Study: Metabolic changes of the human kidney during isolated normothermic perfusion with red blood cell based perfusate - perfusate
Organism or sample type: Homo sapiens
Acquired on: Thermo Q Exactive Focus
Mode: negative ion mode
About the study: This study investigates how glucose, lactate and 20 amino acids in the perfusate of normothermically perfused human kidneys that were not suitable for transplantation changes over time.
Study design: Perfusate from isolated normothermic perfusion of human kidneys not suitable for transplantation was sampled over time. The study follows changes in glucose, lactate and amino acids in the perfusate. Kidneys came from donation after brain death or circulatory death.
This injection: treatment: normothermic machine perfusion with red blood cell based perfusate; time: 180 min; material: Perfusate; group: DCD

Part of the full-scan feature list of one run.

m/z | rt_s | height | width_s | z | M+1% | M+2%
199.957 | 797 | 3.3e4 | 14 | - | - | -
175.024 | 798 | 3.5e4 | 3 | - | - | -
123.022 | 799 | 1.0e5 | 272 | - | - | -
119.000 | 799 | 5.1e4 | 3 | - | - | -
156.893 | 799 | 4.1e4 | 52 | - | - | -
92.034 | 799 | 2.5e5 | 36 | - | - | -
96.977 | 799 | 5.8e4 | 26 | - | - | -
176.064 | 799 | 3.2e4 | 45 | - | - | -
185.154 | 799 | 3.2e4 | 5 | - | - | -
174.907 | 800 | 4.7e4 | 4 | - | - | -
125.900 | 800 | 3.8e4 | 4 | - | - | -
199.957 | 800 | 3.4e4 | 38 | - | - | -
141.062 | 800 | 6.4e4 | 3 | - | - | -
119.069 | 800 | 4.8e4 | 3 | - | - | -
76.979 | 800 | 4.4e4 | 5 | - | - | -
221.066 | 801 | 3.1e4 | 13 | - | - | -
88.988 | 801 | 2.2e5 | 58 | - | - | -
140.972 | 801 | 6.2e4 | 4 | - | - | -
193.911 | 801 | 6.1e4 | 12 | - | - | -
119.070 | 802 | 3.6e4 | 2 | - | - | -
351.923 | 803 | 2.1e5 | 100 | - | - | -
125.900 | 804 | 3.4e4 | 5 | - | - | -
76.970 | 804 | 6.0e4 | 27 | - | - | -
174.907 | 804 | 5.8e4 | 20 | - | - | -
256.938 | 804 | 2.9e4 | 13 | - | - | -
175.017 | 804 | 2.7e5 | 7 | - | - | -
96.977 | 804 | 6.0e4 | 10 | - | - | -
406.840 | 804 | 3.7e4 | 31 | - | - | -
149.108 | 806 | 3.0e4 | 8 | - | - | -
444.032 | 806 | 2.3e5 | 290 | - | - | -
352.924 | 806 | 1.9e5 | 99 | - | - | -
141.061 | 806 | 5.2e4 | 16 | - | - | -
164.011 | 806 | 3.2e4 | 12 | - | - | -
156.895 | 807 | 3.8e4 | 8 | - | - | -
185.154 | 807 | 3.2e4 | 10 | - | - | -
96.986 | 807 | 2.9e4 | 29 | - | - | -
140.986 | 807 | 5.8e4 | 16 | - | - | -
145.077 | 807 | 3.2e4 | 6 | - | - | -
140.972 | 807 | 4.9e4 | 5 | - | - | -
76.979 | 807 | 3.4e4 | 2 | - | - | -
174.893 | 808 | 2.3e5 | 3 | - | - | -
526.884 | 809 | 2.7e5 | 168 | - | - | -
141.063 | 809 | 4.5e4 | 10 | - | - | -
200.953 | 809 | 1.0e5 | 341 | - | - | -
76.979 | 810 | 3.1e4 | 3 | - | - | -
175.019 | 810 | 2.6e5 | 5 | - | - | -
118.999 | 811 | 4.3e4 | 3 | - | - | -
78.959 | 811 | 2.5e5 | 12 | - | - | -
145.098 | 812 | 1.3e5 | 77 | - | - | -
85.029 | 812 | 6.7e4 | 41 | - | - | -
174.895 | 812 | 2.6e5 | 11 | - | - | -
252.944 | 812 | 2.9e4 | 57 | - | - | -
175.017 | 813 | 2.6e5 | 5 | - | - | -
174.899 | 813 | 6.3e4 | 12 | - | - | -
125.900 | 813 | 4.3e4 | 9 | - | - | -
638.005 | 814 | 7.6e4 | 266 | - | - | -
187.098 | 814 | 3.6e4 | 11 | - | - | -
113.024 | 814 | 3.2e4 | 5 | - | - | -
159.078 | 814 | 3.6e4 | 7 | - | - | -
332.909 | 815 | 1.0e5 | 182 | - | - | -
156.895 | 816 | 3.6e4 | 5 | - | - | -
76.979 | 816 | 3.6e4 | 17 | - | - | -
256.939 | 816 | 3.4e4 | 12 | - | - | -
151.061 | 816 | 3.0e4 | 19 | - | - | -
115.007 | 817 | 2.6e5 | 10 | - | - | -
272.924 | 817 | 1.1e5 | 169 | - | - | -
533.067 | 817 | 3.6e4 | 7 | - | - | -
78.958 | 817 | 2.6e5 | 10 | - | - | -
175.019 | 817 | 2.6e5 | 22 | - | - | -
119.069 | 817 | 5.3e4 | 16 | - | - | -
175.016 | 819 | 1.2e5 | 1 | - | - | -
140.972 | 819 | 4.0e4 | 22 | - | - | -
185.154 | 819 | 2.9e4 | 15 | - | - | -
407.839 | 819 | 2.9e4 | 5 | - | - | -
125.900 | 820 | 3.9e4 | 9 | - | - | -
292.892 | 821 | 8.7e4 | 307 | - | - | -
175.005 | 821 | 5.0e4 | 28 | - | - | -
119.070 | 822 | 4.6e4 | 9 | - | - | -
141.062 | 822 | 3.3e4 | 11 | - | - | -
78.959 | 823 | 1.8e5 | 2 | - | - | -
201.026 | 823 | 5.4e4 | 110 | - | - | -
96.977 | 824 | 6.3e4 | 10 | - | - | -
80.012 | 824 | 4.4e4 | 38 | - | - | -
125.900 | 824 | 3.6e4 | 4 | - | - | -
174.908 | 825 | 3.9e4 | 3 | - | - | -
78.958 | 826 | 2.1e5 | 3 | - | - | -
115.007 | 827 | 2.6e5 | 9 | - | - | -
84.009 | 827 | 5.8e4 | 107 | - | - | -
78.958 | 827 | 2.6e5 | 10 | - | - | -
78.958 | 828 | 2.3e5 | 3 | - | - | -
159.078 | 828 | 2.9e4 | 5 | - | - | -
140.986 | 829 | 5.5e4 | 16 | - | - | -
125.900 | 829 | 3.7e4 | 5 | - | - | -
139.080 | 829 | 2.9e4 | 3 | - | - | -
174.892 | 830 | 1.8e5 | 3 | - | - | -
175.021 | 831 | 9.4e4 | 2 | - | - | -
174.908 | 831 | 4.3e4 | 9 | - | - | -
78.958 | 831 | 2.5e5 | 13 | - | - | -
76.979 | 831 | 3.2e4 | 3 | - | - | -
125.900 | 832 | 3.8e4 | 3 | - | - | -
191.055 | 832 | 3.5e4 | 42 | - | - | -
78.958 | 833 | 1.6e5 | 1 | - | - | -
117.056 | 833 | 3.6e4 | 69 | - | - | -
76.970 | 834 | 5.2e4 | 6 | - | - | -
125.900 | 835 | 3.6e4 | 4 | - | - | -
78.959 | 836 | 1.4e5 | 3 | - | - | -
276.886 | 836 | 4.5e4 | 35 | - | - | -
196.914 | 836 | 5.4e4 | 25 | - | - | -
174.892 | 837 | 1.3e5 | 3 | - | - | -
78.958 | 837 | 1.4e5 | 2 | - | - | -
76.970 | 837 | 6.0e4 | 2 | - | - | -
174.891 | 839 | 1.1e5 | 5 | - | - | -
202.035 | 839 | 2.9e4 | 17 | - | - | -
96.977 | 839 | 7.1e4 | 14 | - | - | -
156.895 | 840 | 3.4e4 | 28 | - | - | -
76.970 | 840 | 5.0e4 | 3 | - | - | -
118.999 | 840 | 4.7e4 | 5 | - | - | -
174.909 | 840 | 3.9e4 | 5 | - | - | -
141.063 | 841 | 3.1e4 | 7 | - | - | -
192.911 | 841 | 2.9e4 | 15 | - | - | -
96.977 | 842 | 6.8e4 | 3 | - | - | -
76.970 | 842 | 4.4e4 | 1 | - | - | -
445.034 | 842 | 4.0e4 | 3 | - | - | -
105.019 | 842 | 1.2e5 | 80 | - | - | -
125.900 | 842 | 4.0e4 | 8 | - | - | -
140.973 | 842 | 3.5e4 | 8 | - | - | -
175.017 | 845 | 2.3e5 | 10 | - | - | -
140.986 | 845 | 5.7e4 | 14 | - | - | -
88.040 | 845 | 7.3e4 | 46 | - | - | -
98.967 | 845 | 4.7e4 | 82 | - | - | -
172.088 | 845 | 3.2e4 | 20 | - | - | -
76.970 | 846 | 5.2e4 | 4 | - | - | -
76.970 | 847 | 5.4e4 | 3 | - | - | -
78.959 | 848 | 1.5e5 | 4 | - | - | -
175.022 | 849 | 3.0e4 | 4 | - | - | -
85.029 | 849 | 5.5e4 | 31 | - | - | -
174.907 | 849 | 5.0e4 | 16 | - | - | -
78.958 | 850 | 2.2e5 | 5 | - | - | -
96.977 | 850 | 7.0e4 | 6 | - | - | -
125.900 | 850 | 4.0e4 | 7 | - | - | -
174.895 | 851 | 2.3e5 | 6 | - | - | -
78.958 | 851 | 2.0e5 | 2 | - | - | -
111.009 | 852 | 6.2e4 | 27 | - | - | -
76.979 | 852 | 3.1e4 | 5 | - | - | -
175.019 | 852 | 2.2e5 | 8 | - | - | -
119.070 | 852 | 5.1e4 | 7 | - | - | -
141.062 | 852 | 3.1e4 | 4 | - | - | -
76.970 | 853 | 5.7e4 | 2 | - | - | -
78.958 | 854 | 2.2e5 | 9 | - | - | -
174.894 | 855 | 2.1e5 | 3 | - | - | -
119.000 | 855 | 5.2e4 | 10 | - | - | -
156.893 | 855 | 3.6e4 | 7 | - | - | -
174.909 | 855 | 3.5e4 | 3 | - | - | -
199.957 | 856 | 3.0e4 | 103 | - | - | -
125.900 | 856 | 4.0e4 | 2 | - | - | -
175.019 | 857 | 2.1e5 | 3 | - | - | -
96.977 | 857 | 8.1e4 | 12 | - | - | -
119.070 | 857 | 5.3e4 | 3 | - | - | -
119.000 | 858 | 4.7e4 | 4 | - | - | -
175.005 | 858 | 4.2e4 | 7 | - | - | -
174.894 | 859 | 2.2e5 | 3 | - | - | -
196.914 | 859 | 4.7e4 | 21 | - | - | -
122.025 | 860 | 3.3e4 | 33 | - | - | -
175.017 | 861 | 2.2e5 | 4 | - | - | -
113.024 | 862 | 3.0e4 | 15 | - | - | -
174.907 | 862 | 3.9e4 | 9 | - | - | -
78.958 | 863 | 2.3e5 | 13 | - | - | -
156.893 | 864 | 3.6e4 | 34 | - | - | -
174.894 | 864 | 2.1e5 | 7 | - | - | -
76.970 | 864 | 6.1e4 | 9 | - | - | -
119.000 | 864 | 5.0e4 | 7 | - | - | -
144.975 | 865 | 7.7e4 | 65 | - | - | -
96.977 | 866 | 6.9e4 | 7 | - | - | -
175.005 | 868 | 3.7e4 | 9 | - | - | -
158.127 | 868 | 3.0e4 | 8 | - | - | -
78.958 | 869 | 2.0e5 | 6 | - | - | -
174.899 | 869 | 5.3e4 | 3 | - | - | -
156.895 | 869 | 3.1e4 | 1 | - | - | -
175.020 | 870 | 1.5e5 | 1 | - | - | -
96.977 | 870 | 6.6e4 | 3 | - | - | -
125.900 | 870 | 3.6e4 | 16 | - | - | -
76.970 | 871 | 5.6e4 | 9 | - | - | -
175.017 | 871 | 2.1e5 | 3 | - | - | -
174.899 | 871 | 6.6e4 | 3 | - | - | -
115.007 | 871 | 2.5e5 | 69 | - | - | -
175.007 | 872 | 3.0e4 | 5 | - | - | -
76.979 | 872 | 2.9e4 | 14 | - | - | -
175.020 | 873 | 1.7e5 | 3 | - | - | -
140.986 | 873 | 6.3e4 | 29 | - | - | -
78.958 | 873 | 2.1e5 | 6 | - | - | -
174.908 | 873 | 4.1e4 | 9 | - | - | -
174.895 | 874 | 2.2e5 | 4 | - | - | -
78.959 | 874 | 1.8e5 | 2 | - | - | -
119.000 | 874 | 5.3e4 | 2 | - | - | -
125.900 | 875 | 3.4e4 | 4 | - | - | -
174.899 | 875 | 5.7e4 | 4 | - | - | -
76.970 | 875 | 5.5e4 | 3 | - | - | -
80.975 | 877 | 1.4e5 | 6 | - | - | -
96.977 | 877 | 7.5e4 | 6 | - | - | -
174.892 | 877 | 1.6e5 | 2 | - | - | -
